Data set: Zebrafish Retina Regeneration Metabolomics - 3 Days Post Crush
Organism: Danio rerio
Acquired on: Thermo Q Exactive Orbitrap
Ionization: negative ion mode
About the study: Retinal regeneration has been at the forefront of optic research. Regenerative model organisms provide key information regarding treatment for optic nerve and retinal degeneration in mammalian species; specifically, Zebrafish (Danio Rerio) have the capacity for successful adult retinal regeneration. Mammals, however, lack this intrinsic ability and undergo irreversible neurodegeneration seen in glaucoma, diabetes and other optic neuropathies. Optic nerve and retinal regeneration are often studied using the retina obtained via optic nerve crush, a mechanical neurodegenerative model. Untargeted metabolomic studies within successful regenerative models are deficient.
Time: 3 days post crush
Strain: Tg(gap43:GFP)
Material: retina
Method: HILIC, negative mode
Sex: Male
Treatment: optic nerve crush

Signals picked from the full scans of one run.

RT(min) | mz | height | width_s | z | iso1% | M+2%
6.20 | 224.024 | 8.5e4 | 4 | - | - | -
6.20 | 429.151 | 7.2e4 | 4 | - | - | -
6.20 | 276.037 | 6.8e4 | 41 | - | - | -
6.20 | 246.030 | 6.6e4 | 13 | - | - | -
6.20 | 292.081 | 6.5e4 | 18 | - | - | -
6.22 | 310.015 | 9.9e5 | 5 | - | - | -
6.22 | 350.861 | 5.8e5 | 20 | - | - | -
6.22 | 273.884 | 4.9e5 | 21 | - | - | -
6.22 | 421.185 | 4.6e5 | 4 | - | - | -
6.22 | 321.119 | 2.3e5 | 6 | - | - | -
6.22 | 254.016 | 1.7e5 | 20 | - | - | -
6.22 | 196.904 | 1.3e5 | 20 | - | - | -
6.22 | 99.925 | 1.2e5 | 25 | - | - | -
6.22 | 268.902 | 1.1e5 | 22 | - | - | -
6.22 | 134.894 | 1.0e5 | 10 | - | - | -
6.22 | 228.994 | 9.1e4 | 22 | - | - | -
6.22 | 114.948 | 6.9e4 | 46 | - | - | -
6.24 | 292.092 | 1.1e6 | 6 | 1 | 12 | -
6.24 | 443.167 | 8.0e5 | 4 | 1 | 19 | -
6.24 | 462.032 | 6.5e5 | 6 | 1 | 10 | 12
6.24 | 211.086 | 3.8e5 | 6 | - | - | -
6.24 | 168.077 | 3.3e5 | 6 | - | - | -
6.24 | 203.104 | 3.2e5 | 5 | - | - | -
6.24 | 295.067 | 3.0e5 | 6 | - | - | -
6.24 | 166.098 | 2.9e5 | 6 | - | - | -
6.24 | 226.997 | 2.9e5 | 20 | - | - | -
6.24 | 385.054 | 1.7e5 | 6 | 1 | 36 | -
6.24 | 306.077 | 1.6e5 | 6 | - | - | -
6.24 | 374.096 | 1.2e5 | 6 | - | - | -
6.24 | 273.085 | 1.0e5 | 4 | - | - | -
6.26 | 322.103 | 3.7e5 | 6 | - | - | -
6.26 | 101.023 | 3.4e5 | 13 | - | - | -
6.26 | 268.048 | 1.5e5 | 6 | - | - | -
6.27 | 210.932 | 8.9e5 | 25 | - | - | -
6.27 | 235.954 | 7.2e5 | 21 | - | - | -
6.27 | 257.975 | 6.2e5 | 23 | - | - | -
6.27 | 302.056 | 2.3e5 | 7 | - | - | -
6.27 | 235.046 | 9.4e4 | 5 | - | - | -
6.29 | 315.928 | 8.2e4 | 19 | - | - | -
6.29 | 341.967 | 8.0e4 | 19 | - | - | -
